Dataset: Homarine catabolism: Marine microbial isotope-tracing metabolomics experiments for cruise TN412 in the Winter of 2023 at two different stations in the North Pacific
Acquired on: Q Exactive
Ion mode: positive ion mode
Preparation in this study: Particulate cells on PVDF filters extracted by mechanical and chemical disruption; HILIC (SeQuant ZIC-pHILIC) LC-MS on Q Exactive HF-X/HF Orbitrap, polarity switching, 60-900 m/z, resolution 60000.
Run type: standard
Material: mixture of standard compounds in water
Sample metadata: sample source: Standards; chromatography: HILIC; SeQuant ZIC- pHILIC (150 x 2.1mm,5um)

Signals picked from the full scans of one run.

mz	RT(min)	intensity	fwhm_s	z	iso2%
74.061	0.08	3.4e6	3	1	-
102.092	0.08	2.1e6	5	-	-
102.055	0.08	1.4e6	3	-	-
60.045	0.08	1.3e6	3	-	-
75.056	0.08	9.7e5	4	-	-
100.076	0.08	9.2e5	4	-	-
61.040	0.08	8.4e5	3	-	-
90.092	0.08	6.6e5	7	-	-
228.069	0.08	4.5e5	5	-	-
116.071	0.08	4.2e5	3	-	-
90.055	0.08	2.8e5	5	-	-
100.040	0.08	2.4e5	4	-	-
84.045	0.08	1.9e5	4	-	-
231.116	0.10	7.6e6	4	1	4
210.058	0.10	3.8e5	4	-	-
93.022	0.10	3.4e5	8	-	-
111.092	0.12	1.0e7	4	-	-
88.076	0.12	6.7e6	5	-	-
115.123	0.12	4.8e6	4	1	-
113.108	0.12	4.5e6	4	-	-
139.123	0.12	2.2e6	4	-	-
100.113	0.12	1.6e6	4	-	-
96.081	0.12	1.4e6	4	-	-
114.092	0.12	1.2e6	6	1	-
143.154	0.12	1.2e6	4	-	-
130.086	0.12	9.7e5	4	-	-
259.148	0.12	9.1e5	4	-	-
70.066	0.12	9.0e5	6	-	-
112.076	0.12	8.1e5	4	-	-
158.165	0.12	7.7e5	4	-	-
98.097	0.12	7.4e5	5	-	-
116.107	0.12	7.1e5	4	-	-
167.154	0.12	4.8e5	4	-	-
141.139	0.12	3.7e5	4	-	-
157.134	0.12	3.7e5	4	-	-
132.102	0.12	3.5e5	4	-	-
125.108	0.12	3.4e5	4	-	-
156.150	0.12	1.8e5	4	-	-
74.097	0.13	7.2e6	40	1	-
72.081	0.13	2.1e6	9	1	-
118.065	0.13	1.9e6	209	-	-
102.128	0.13	7.9e5	8	-	-
367.094	0.15	3.5e5	18	-	-
309.041	0.15	2.4e5	51	-	-
339.264	0.21	4.1e5	110	-	-
257.153	0.21	2.2e5	90	-	-
96.089	0.24	2.9e5	13	-	-
428.276	0.32	2.2e5	132	-	-
128.954	0.34	1.1e6	77	-	-
520.355	0.34	2.4e5	53	1	-
234.918	0.43	1.8e5	46	-	-
62.982	0.55	2.1e5	29	-	-
96.089	0.57	3.4e5	18	-	-
62.982	0.63	1.9e5	51	-	-
341.104	0.74	8.0e5	133	-	-
296.046	0.75	5.5e6	137	-	-
269.035	0.75	5.8e5	172	-	-
194.085	0.75	3.8e5	170	-	-
96.089	0.78	3.8e5	22	-	-
113.109	1.63	2.3e5	92	1	-
88.076	1.64	3.5e5	28	1	-
297.050	1.64	2.3e5	132	-	-
234.077	1.69	6.3e5	103	-	-
96.089	1.76	4.2e5	71	-	-
88.076	1.76	2.9e5	5	-	-
156.138	1.78	2.2e5	9	1	-
88.076	1.84	3.1e5	7	1	-
72.081	2.01	3.0e5	51	-	-
88.076	2.05	3.5e5	224	-	-
113.110	2.07	2.4e5	15	-	-
114.092	2.08	6.2e5	61	-	-
535.328	2.13	3.0e5	5	-	-
533.326	2.23	9.6e6	13	1	5
516.299	2.23	1.1e6	13	1	4
561.357	2.23	8.0e5	11	1	6
606.415	2.23	8.0e5	11	1	-
498.289	2.23	7.3e5	13	1	-
538.281	2.23	4.6e5	16	1	-
462.267	2.23	4.4e5	12	1	-
96.089	2.23	4.4e5	10	-	-
480.278	2.23	4.0e5	13	1	-
113.110	2.26	2.3e5	13	-	-
284.197	2.30	1.5e6	16	1	-
100.076	2.30	2.2e5	313	-	-
336.129	2.30	1.9e5	7	1	-
239.139	2.31	2.1e6	5	1	-
247.167	2.31	2.1e6	6	1	-
124.087	2.31	1.2e6	6	1	-
164.093	2.31	7.4e5	6	-	-
128.954	2.45	3.9e5	53	-	-
96.089	2.59	3.5e5	19	-	-
113.110	2.59	1.9e5	18	-	-
113.109	2.66	2.3e5	7	-	-
123.055	2.75	1.5e7	16	1	-
96.089	2.75	4.2e5	22	-	-
146.980	2.86	2.2e5	542	-	-
338.342	2.88	1.0e6	322	1	4
144.982	2.88	4.9e5	275	-	-
124.087	3.06	2.7e5	42	-	-
122.027	3.11	1.9e5	19	-	-
171.014	3.12	3.2e5	13	-	-
234.077	3.15	1.6e6	22	1	1
127.050	3.17	2.0e5	14	-	-
96.089	3.27	4.0e5	16	-	-
95.086	3.35	5.8e6	544	1	-
93.070	3.35	1.9e5	420	-	-
168.991	3.39	3.1e5	25	-	-
384.220	3.44	7.0e5	14	-	-
113.116	3.55	5.0e6	544	1	-
445.116	3.55	2.2e5	22	-	-
151.075	3.56	2.1e6	19	1	-
400.058	3.56	5.0e5	16	-	-
150.077	3.58	1.2e8	20	1	-
76.040	3.62	3.1e5	10	-	-
549.128	3.62	2.4e5	11	-	-
458.111	3.62	1.8e5	15	-	-
146.081	3.64	8.6e5	29	1	-
96.089	3.70	3.9e5	13	-	-
72.081	3.71	3.3e5	31	-	-
112.112	3.80	6.4e7	544	-	-
114.092	3.82	4.9e5	82	-	-
186.947	3.93	2.1e5	14	-	-
96.089	4.02	4.1e5	29	-	-
190.071	4.02	1.8e5	63	-	-
114.092	4.07	4.5e5	6	-	-
272.970	4.14	2.7e5	92	-	-
234.077	4.16	1.7e6	16	1	-
114.092	4.19	5.1e5	13	-	-
114.092	4.45	4.5e5	9	-	-
91.055	4.45	2.5e5	212	-	-
114.092	4.52	5.0e5	14	-	-
190.107	4.57	4.1e5	56	-	-
96.089	4.65	4.5e5	34	-	-
113.110	4.80	2.8e5	257	-	-
269.101	5.09	4.3e5	31	-	-
268.104	5.10	3.9e7	31	-	-
136.062	5.19	4.2e6	32	-	-
269.108	5.19	4.1e6	29	1	1
518.085	5.21	4.0e5	35	-	-
563.143	5.21	3.3e5	31	1	-
479.192	5.27	7.8e5	27	1	-
154.053	5.27	3.6e5	23	-	-
421.150	5.27	2.0e5	11	-	-
137.065	5.28	2.3e5	28	-	-
268.014	5.33	4.2e5	823	-	-
154.975	5.42	2.1e5	26	-	-
250.988	5.47	5.7e6	1080	-	-
265.004	5.47	4.7e5	194	-	-
286.961	5.47	1.8e5	19	-	-
354.051	5.54	1.8e5	56	-	-
96.089	5.62	4.1e5	15	1	-
276.196	5.74	8.8e5	633	1	-
136.062	5.77	3.7e5	20	-	-
132.066	5.94	6.6e5	25	-	-
76.040	5.94	3.2e5	34	-	-
104.071	5.95	1.4e6	240	-	-
125.071	6.14	1.9e5	30	-	-
96.089	6.24	4.3e5	79	-	-
140.059	6.28	3.9e5	21	-	-
94.066	6.29	8.8e5	10	-	-
91.055	6.29	2.4e5	207	-	-
92.037	6.32	1.1e6	474	1	-
239.139	6.32	9.4e5	286	-	-
190.015	6.34	3.8e5	21	-	-
138.055	6.35	1.0e8	22	1	-
196.108	6.35	3.3e5	23	-	-
103.055	6.35	3.0e5	5	-	-
211.997	6.35	2.8e5	26	-	-
126.022	6.36	3.0e5	17	-	-
94.066	6.38	8.7e5	13	1	-
168.033	6.38	2.6e5	17	-	-
376.047	6.38	1.9e5	18	-	-
337.154	6.39	3.6e5	19	-	-
139.052	6.41	4.5e5	21	-	-
124.040	6.42	1.0e6	9	-	-
140.062	6.42	2.9e5	19	-	-
81.045	6.42	1.8e5	53	-	-
126.066	6.44	8.4e7	19	1	-
251.125	6.44	9.6e6	16	1	-
119.061	6.44	4.0e5	33	-	-
127.064	6.46	9.3e5	19	-	-
108.056	6.47	2.6e5	18	-	-
150.078	6.49	6.6e5	4	-	-
109.040	6.49	4.7e5	18	-	-
87.092	6.50	5.5e5	4	-	-
148.048	6.52	4.9e5	17	-	-
114.092	6.53	5.6e5	232	-	-
96.045	6.53	3.3e5	33	-	-
144.081	6.61	3.0e5	21	-	-
124.040	6.62	1.6e6	18	-	-
119.069	6.62	4.1e5	31	-	-
122.097	6.64	2.1e7	24	-	-
146.096	6.65	7.0e5	22	1	-
106.074	6.67	3.7e6	24	-	-
103.055	6.70	2.0e6	24	-	-
372.077	6.70	8.1e5	23	-	-
105.070	6.71	4.1e7	24	-	-
118.065	6.71	4.6e6	29	-	-
123.100	6.71	1.8e6	23	1	-
150.078	6.86	9.3e5	4	-	-
